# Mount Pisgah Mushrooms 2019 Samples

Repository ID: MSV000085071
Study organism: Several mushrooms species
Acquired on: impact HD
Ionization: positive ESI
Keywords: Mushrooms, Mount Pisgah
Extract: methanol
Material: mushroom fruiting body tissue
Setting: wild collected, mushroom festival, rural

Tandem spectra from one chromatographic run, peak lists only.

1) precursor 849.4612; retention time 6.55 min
strong (>30%): 657.2661 849.4599
medium (5-30%): 597.2443 598.2497 599.2573 658.2721 659.2776 789.4388 790.4396 831.4453
weak (<5%): 135.0911 174.9787 191.1592 273.1690 415.2198 531.1968 579.2337 581.2530 660.2989 791.4465 832.4547 833.4686

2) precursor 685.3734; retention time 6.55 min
strong (>30%): 493.1790 685.3729
medium (5-30%): 174.9786 329.1604 331.1772 341.1623 342.1656 433.1562 494.1839 495.1867
weak (<5%): 105.0419 186.9795 273.1678 275.1151 367.1779 368.1825 399.0970 425.1852 434.1607 435.1700 496.1948 683.4358

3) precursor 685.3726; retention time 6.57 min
strong (>30%): 493.1788 685.3718
medium (5-30%): 174.9787 329.1614 331.1766 332.1810 341.1623 367.1784 433.1561 483.1945 494.1839 495.1893
weak (<5%): 175.9823 241.0322 281.1392 342.1636 377.1647 378.1688 399.0956 434.1578 435.1650 496.1964

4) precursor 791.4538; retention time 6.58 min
strong (>30%): 731.4333 791.4537
medium (5-30%): 463.2019 732.4352 733.4401
weak (<5%): 93.0413 107.0576 109.0747 119.0605 135.0918 464.2091 511.0352 527.2348 528.2353 529.2537 539.2374 587.2579 588.2640 599.2566 600.2646 663.3620 734.4383

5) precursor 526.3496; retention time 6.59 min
strong (>30%): 220.0794 266.0874
medium (5-30%): 152.0106 164.0116 267.0913
weak (<5%): 221.0815 222.0929 238.0920

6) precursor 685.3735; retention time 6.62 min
strong (>30%): 493.1803 685.3721
medium (5-30%): 174.9779 191.1631 297.0796 329.1610 331.1759 341.1558 353.0930 369.1900 377.1632 433.1564 482.1788 483.1975 484.1988 494.1819 495.1896 622.0296 644.3029 683.4330
weak (<5%): 111.0906 413.1066

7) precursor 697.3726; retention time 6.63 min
strong (>30%): 653.3822 654.3804
medium (5-30%): 147.0898 174.9802 200.9605 256.9878 267.0095 324.0459 367.1733 393.1499 433.1808 443.1731 449.1856 461.1897 462.1970 599.5076 600.4967 622.0331 655.3839 694.4686 695.4182 695.4636

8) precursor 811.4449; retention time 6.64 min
strong (>30%): 493.1783 811.4451
medium (5-30%): 174.9787 184.0531 331.1755 341.2352 342.2383 433.1564 483.1958 493.2516 494.1840
weak (<5%): 329.1635 341.1619 434.1578 494.2551 495.1898 503.2379 505.2555 558.2917 751.4235 752.4329 753.4319

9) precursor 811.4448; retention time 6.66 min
strong (>30%): 341.2353 493.1796 811.4435
medium (5-30%): 174.9787 331.1759 341.1633 342.2383 433.1569 483.1958 493.2513 494.1821 751.4235
weak (<5%): 184.0529 329.1619 332.1784 399.0985 434.1558 494.2555 495.1905 503.2378 505.2539 752.4248

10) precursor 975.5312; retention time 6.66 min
strong (>30%): 657.2678 975.5331
medium (5-30%): 597.2425 658.2744 915.5023 916.5129 957.5198
weak (<5%): 105.0436 109.0744 187.1303 189.1431 341.2341 566.2410 581.2460 582.2518 598.2426 659.2754 855.4958 883.4926 917.5060 958.5255 958.5720

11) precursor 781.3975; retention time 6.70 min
strong (>30%): 339.0012 589.2043 781.3951
medium (5-30%): 184.0530 188.9951 273.1675 340.0047 341.0175 425.1848 437.1870 438.1934 529.1829 531.1957 532.1976 590.2050 591.2116
weak (<5%): 122.0682 135.0930 174.9791 379.1793 426.1936 571.2414

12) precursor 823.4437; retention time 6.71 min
strong (>30%): 719.4307 779.4542 780.4616 820.4473
medium (5-30%): 135.0940 174.9779 191.1594 256.9876 341.2340 461.1873 478.2560 519.2169 527.2375 587.2608 628.2557 720.4323 761.4346 762.4421 781.4633 819.4462 821.4523 823.4446

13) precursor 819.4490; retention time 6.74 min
strong (>30%): 819.4484
medium (5-30%): 191.1604 472.2012 473.2044 502.1869 567.2368 568.2394 599.2612 627.2543 628.2612 759.4239 760.4346 815.5358 816.5364 817.4374 817.5039
weak (<5%): 95.0569 109.0708 147.0936 341.2327 389.1588 485.2228

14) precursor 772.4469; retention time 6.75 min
strong (>30%): 191.1592
medium (5-30%): 95.0559 109.0725 135.0917 149.1091 177.1430 192.1618 355.0342 372.0564 501.2231 529.2221 547.2358 562.2391 564.2584 709.4117 719.3954 736.4206 737.4156 754.4342 755.4286
weak (<5%): 137.1074 738.4163

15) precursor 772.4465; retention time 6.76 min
strong (>30%): 191.1596
medium (5-30%): 109.0733 135.0916 149.1083 177.1424 189.1432 192.1632 527.2043 529.2212 547.2311 719.3991 736.4248 737.4158 738.4149 754.4357 755.4385
weak (<5%): 95.0559 121.0750 355.0377 501.2264 545.2147 709.4147

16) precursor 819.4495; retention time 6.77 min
strong (>30%): 472.2031 473.2066 819.4510
medium (5-30%): 196.9628 280.0038 389.1625 474.2084 567.2397 568.2361 627.2545 628.2630 759.4265 760.4305 816.5365 817.4336
weak (<5%): 191.1577 258.0229 390.1682 485.2278 569.2406 599.2629 815.5293

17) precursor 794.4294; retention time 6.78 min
strong (>30%): 174.9783 258.0220 450.2192 602.2350 794.4282
medium (5-30%): 259.0249 367.1795 410.0428 411.0425 451.2229 603.2411
weak (<5%): 175.9821 191.1588 260.0362 368.1792 393.0127 433.1983 452.2252 585.2114 604.2482

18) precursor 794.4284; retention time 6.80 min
strong (>30%): 258.0219 450.2195 451.2226 602.2333 794.4282
medium (5-30%): 174.9787 259.0263 367.1777 410.0425 452.2218 603.2374
weak (<5%): 175.9841 191.1608 260.0296 351.0020 411.0421 412.0526 432.2146 585.2150 604.2347 777.4153 791.4464

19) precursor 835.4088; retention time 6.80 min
strong (>30%): 643.2162 835.4117
medium (5-30%): 109.0728 119.0596 135.0902 175.1266 191.1606 201.1463 393.0138 517.1865 519.2303 583.1893 584.2030 585.2076 586.2141 644.2299 645.2250 645.2784 647.2098 775.3785 776.3859 833.4136

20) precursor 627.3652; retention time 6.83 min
strong (>30%): 174.9797 435.1718 627.3645
medium (5-30%): 175.9808 241.0289 273.1673 283.1520 367.1792 375.1437 377.1651 379.1802 436.1733 624.0341
weak (<5%): 341.0820 341.2366 355.1007 368.1790 376.1483 425.1881 437.1752 438.1837 533.2892

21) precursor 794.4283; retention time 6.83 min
strong (>30%): 174.9782 258.0225 259.0089 410.0414 450.2217 451.2092 602.2362 794.4284
medium (5-30%): 177.1417 191.1557 260.0190 367.1802 368.1808 411.0298 452.2061 603.2283 604.2297 791.4730
weak (<5%): 137.1061 184.0515 189.1443 412.0281

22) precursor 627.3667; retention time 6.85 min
strong (>30%): 174.9785 435.1718 627.3656
medium (5-30%): 175.9830 241.0297 273.1677 283.1523 341.0878 367.1776 375.1481 377.1659 425.1850 436.1743 437.1862
weak (<5%): 186.9807 188.9960 271.1520 368.1820 378.1672 379.1778 438.1959 624.0287

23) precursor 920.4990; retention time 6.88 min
strong (>30%): 258.0222 341.2347 450.2190 576.2919 920.4968
medium (5-30%): 174.9788 259.0238 342.2386 410.0424 451.2214 493.2527 494.2620 516.2681 517.2722 577.2915 578.2925 602.2379 603.2365 728.3068 729.3089 860.4808
weak (<5%): 411.0334

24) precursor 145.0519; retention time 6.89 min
strong (>30%): 128.0232 145.0516
medium (5-30%): 129.0213
weak (<5%): 91.0225 101.0097 105.0166 121.9386

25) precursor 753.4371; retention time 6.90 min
strong (>30%): 174.9785 341.2347 435.1712 753.4365
medium (5-30%): 273.1674 342.2362 375.1469 425.1856 436.1752 437.1844 493.2498 494.2491 503.2361 504.2355 505.2469 693.4156 694.4169
weak (<5%): 175.9817 241.0318 274.1726 423.1707 426.1930

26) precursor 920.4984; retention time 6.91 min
strong (>30%): 174.9787 258.0222 259.0051 341.2341 411.0274 451.2050 493.2523 577.2778 603.2208 920.4937
medium (5-30%): 260.0090 342.2396 450.2211 452.2052 494.2566 517.2549 576.2889 578.2801 602.2339 604.2192 729.2877 730.2913

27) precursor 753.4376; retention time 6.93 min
strong (>30%): 174.9788 341.2349 435.1720 753.4362
medium (5-30%): 184.0539 273.1666 341.0863 342.2376 375.1464 436.1743 437.1806 493.2519 494.2570 503.2338 505.2487 693.4169
weak (<5%): 175.9815 188.9957 241.0297 355.1021 425.1844 559.3006

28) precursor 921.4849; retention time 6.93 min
strong (>30%): 174.9784 259.0059 341.2344 411.0251 451.2043 493.2523 577.2752 578.2792 729.2908 921.4838
medium (5-30%): 258.0229 260.0086 342.2374 412.0300 450.2176 452.2061 494.2545 517.2549 576.2938 603.2177 604.2222 730.2964

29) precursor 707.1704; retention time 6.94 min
strong (>30%): 707.1699
medium (5-30%): 95.0551 107.0565 121.0751 123.0898 137.1086 145.0768 149.1081 175.1282 191.1607 203.1579 300.0545 301.0475 355.0560 451.1599 473.2290 491.2386 551.3184 563.4964 622.0222 693.4528 705.5098

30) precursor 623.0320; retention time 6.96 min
strong (>30%): 477.9850 540.0045 623.0309
medium (5-30%): 125.9651 289.9298 290.9115 331.9428 351.9511 393.9623 413.9690 415.9676 455.9821 457.9816 475.9899 541.0030 558.0132
weak (<5%): 353.9476 411.9733

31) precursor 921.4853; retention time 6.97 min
strong (>30%): 174.9776 259.0073 273.1680 341.2351 451.2033 452.2065 519.2685 603.2207 921.4893
medium (5-30%): 200.9958 258.0219 353.0179 425.1919 450.2171 493.2503 494.2591 520.2726 576.2856 577.2767 578.2839 671.2835 919.5275

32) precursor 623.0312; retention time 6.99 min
strong (>30%): 477.9843 540.0039 623.0317
medium (5-30%): 289.9318 331.9409 351.9514 393.9615 413.9666 415.9639 455.9797 475.9915 541.0022 558.0146
weak (<5%): 353.9536 373.9535 391.9674 478.9879 602.0261

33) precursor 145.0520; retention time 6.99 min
strong (>30%): 128.0233
medium (5-30%): 101.0102 129.0203 145.0520
weak (<5%): 62.8960 64.8962 103.0232 105.0170 130.0165

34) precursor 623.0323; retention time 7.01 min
strong (>30%): 477.9829 540.0041 623.0323
medium (5-30%): 289.9307 331.9435 351.9517 353.9484 393.9631 413.9685 415.9669 455.9786 457.9799 475.9880 541.0089 558.0156
weak (<5%): 125.9659 352.9347

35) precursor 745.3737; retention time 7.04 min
strong (>30%): 196.9628 389.1615 401.1619
medium (5-30%): 390.1642 402.1644
weak (<5%): 197.9656 391.1676 403.1694 603.5287 622.0259

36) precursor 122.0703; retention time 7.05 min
strong (>30%): 77.0067 79.0222 103.0257 105.0173 105.0417
medium (5-30%): 78.0017 80.0244 83.0294 95.0191 102.0161 104.0294 106.0452
weak (<5%): 108.0445

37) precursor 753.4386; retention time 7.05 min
strong (>30%): 493.1788 753.4397
medium (5-30%): 174.9778 184.0517 241.0296 331.1771 341.1628 433.1556 434.1616 435.2455 494.1844 495.1926 750.5492 751.5477
weak (<5%): 329.1555 332.1790 342.1644 365.1664 435.1729 483.1867 660.3564 751.4832

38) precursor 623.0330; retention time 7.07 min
strong (>30%): 477.9831 540.0031 623.0331
medium (5-30%): 331.9435 351.9482 353.9427 393.9633 413.9698 415.9640 455.9838 457.9784 475.9890 541.0074 558.0157
weak (<5%): 269.9205 395.9594

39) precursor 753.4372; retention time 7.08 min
strong (>30%): 750.5536 751.5577
medium (5-30%): 184.0522 191.1617 435.1714 437.1874 493.1768 599.5076 753.4335
weak (<5%): 95.0559 174.9773 194.9867 196.9608 329.1733 331.1776 341.2276 375.1000 438.1834 493.2455 494.1794 751.4750

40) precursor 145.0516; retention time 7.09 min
strong (>30%): 128.0232
medium (5-30%): 121.9394 129.0242 145.0519
weak (<5%): 62.8943 64.8957 75.9919 77.0086 101.0093

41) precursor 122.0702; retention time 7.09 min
strong (>30%): 77.0069 103.0265 105.0164 105.0416
medium (5-30%): 78.0076 79.0238 80.0190 95.0221 106.0448
weak (<5%): 104.0306

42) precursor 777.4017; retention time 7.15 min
strong (>30%): 585.2122 777.4020
medium (5-30%): 393.0159 394.0140 586.2083 587.2262 775.4182
weak (<5%): 107.0585 184.0515 191.1588 195.0842 307.1367 396.0302 491.2230 583.2370 588.2127 589.2018 718.3965

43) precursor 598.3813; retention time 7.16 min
strong (>30%): 105.0419 122.0699 595.3775
medium (5-30%): 106.0443 118.0581 123.0733 124.0163 124.0613 181.0599 193.0644 281.0647 596.3853 596.5948
weak (<5%): 97.0757 130.0253 145.0527 280.0656 299.2884 317.1986

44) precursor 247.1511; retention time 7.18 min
strong (>30%): 124.0607
medium (5-30%): 83.0277 105.0423 107.0301 125.0634 148.0628 163.0711 228.2162

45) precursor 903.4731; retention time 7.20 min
strong (>30%): 903.4710
medium (5-30%): 393.0156 585.2119 586.2107 651.2537 652.2618 711.2787 712.2800 843.4409
weak (<5%): 132.0756 184.9627 397.0300 409.1189 416.1832 738.3895 844.4522 901.4797

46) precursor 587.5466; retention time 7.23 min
strong (>30%): 587.5474
medium (5-30%): 266.0864 585.4871
weak (<5%): 122.0664 123.0909 132.0743 165.0747 176.0469 220.0401 389.1602 544.2884 586.0436

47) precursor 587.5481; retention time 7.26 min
strong (>30%): 587.5491
weak (<5%): 105.0408 122.0678 123.0523 196.9661 223.9766 317.0658 399.1488 401.1628 454.1996 585.2672 585.4818

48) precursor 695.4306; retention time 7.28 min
strong (>30%): 174.9786 341.2346 377.1633 503.2377 695.4315
medium (5-30%): 145.0521 188.9952 241.0322 297.0980 342.2389 351.2204 367.1777 378.1651 379.1718 443.2136 493.2525 494.2579 504.2418 505.2505 635.4124
weak (<5%): 615.3660 622.0275

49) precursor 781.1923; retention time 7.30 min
strong (>30%): 781.1941
medium (5-30%): 106.0406 357.0607 403.1803 431.1753 497.2253 529.2535 557.2552 589.2882 590.2690 689.4160 749.4440 750.4441
weak (<5%): 184.0498 299.0490 333.0483 341.2388 356.0618 359.0154 463.2041 721.4608 779.4806

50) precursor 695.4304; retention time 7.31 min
strong (>30%): 174.9786 341.2348 377.1632 503.2361 695.4296
medium (5-30%): 175.9821 188.9950 241.0325 297.0969 342.2386 351.2200 367.1780 368.1818 378.1676 379.1760 423.1704 443.2126 493.2516 494.2529 504.2417 505.2478 635.4073

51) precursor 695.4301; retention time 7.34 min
strong (>30%): 174.9784 341.2341 377.1638 493.2498 695.4301
medium (5-30%): 175.9797 188.9961 241.0303 297.0974 342.2386 367.1821 378.1664 379.1739 435.1703 443.2121 494.2570 503.2374 505.2513 506.2534 615.3662 635.4108
weak (<5%): 504.2371

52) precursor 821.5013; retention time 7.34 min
strong (>30%): 341.2352 493.2520 503.2374 821.5013
medium (5-30%): 174.9792 342.2368 443.2146 494.2552 504.2401 505.2469
weak (<5%): 188.9962 241.0297 343.2427 351.2215 363.1454 409.1504 423.1694 433.2254 495.2602 506.2587 761.4749 762.4840

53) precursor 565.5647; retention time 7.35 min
strong (>30%): 282.2663 310.2991
medium (5-30%): 281.2807 283.2682 299.2912 300.2959 309.3148 311.3021 327.3257 565.5645
weak (<5%): 122.0715 312.3058 328.3296

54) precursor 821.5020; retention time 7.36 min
strong (>30%): 174.9790 341.2345 493.2527 503.2368 504.2408 821.5018
medium (5-30%): 342.2379 351.2180 423.1716 443.2129 494.2564 505.2504 761.4805
weak (<5%): 188.9936 241.0311 339.2206 409.1563 444.2146 495.2534 506.2541 559.3036 762.4794

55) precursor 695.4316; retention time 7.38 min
strong (>30%): 174.9788 435.1718 695.4302
medium (5-30%): 81.0375 188.9965 197.0614 241.0307 273.1697 282.2650 327.3275 341.2354 377.1609 425.1815 435.2423 436.1766 436.2491 437.1861 503.2375 565.5685 599.4952 622.0297 693.4631

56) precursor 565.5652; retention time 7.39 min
strong (>30%): 282.2655 310.2990
medium (5-30%): 281.2793 283.2697 299.2927 300.2943 309.3128 311.3006 327.3262 328.3308 565.5656
weak (<5%): 312.3013 562.4014 563.3948

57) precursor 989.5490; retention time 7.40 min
strong (>30%): 341.2365 493.2524 519.2698 520.2713 989.5482
medium (5-30%): 174.9786 200.9938 259.0075 342.2397 353.0168 494.2575 518.2877 521.2720 576.2877 577.2880 671.2805 672.2857
weak (<5%): 459.2464 561.3188 578.2733 729.2944 929.5341

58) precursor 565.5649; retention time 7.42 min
strong (>30%): 282.2644 310.2997
medium (5-30%): 281.2813 283.2703 299.2924 309.3128 311.3006 327.3265 328.3328 565.5622
weak (<5%): 105.0418 122.0688 184.9596 284.2782 300.3024 563.3710

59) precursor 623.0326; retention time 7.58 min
strong (>30%): 477.9857 540.0021 558.0148 623.0332
medium (5-30%): 145.0509 247.9164 331.9451 351.9558 352.9341 393.9651 413.9672 415.9648 455.9761 475.9864 541.0060
weak (<5%): 289.9274 292.9056 396.9488 457.9762 478.9744 559.0206 621.4076

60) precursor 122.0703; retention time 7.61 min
strong (>30%): 77.0065 79.0223 103.0252 105.0174 105.0415
medium (5-30%): 78.0030 80.0197 81.0129 82.0219 95.0178 104.0378 106.0464 122.0720

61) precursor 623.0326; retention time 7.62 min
strong (>30%): 477.9843 540.0049 558.0110 623.0312
medium (5-30%): 145.0539 176.0447 184.8678 259.0525 269.9236 331.9396 333.9378 393.9639 395.9569 413.9702 415.9661 455.9790 457.9783 475.9901 478.9870 541.0023
weak (<5%): 137.0331 329.9462

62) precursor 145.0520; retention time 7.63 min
strong (>30%): 128.0239
medium (5-30%): 62.8959 74.9898 101.0093 129.0208 145.0518
weak (<5%): 64.8965 77.0076 91.0261 95.0182 102.0046 105.0160 130.0189 131.9350

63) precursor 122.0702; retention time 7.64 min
strong (>30%): 77.0070 79.0228 103.0261 105.0155 105.0416
medium (5-30%): 78.0096 80.0204 95.0207 106.0450
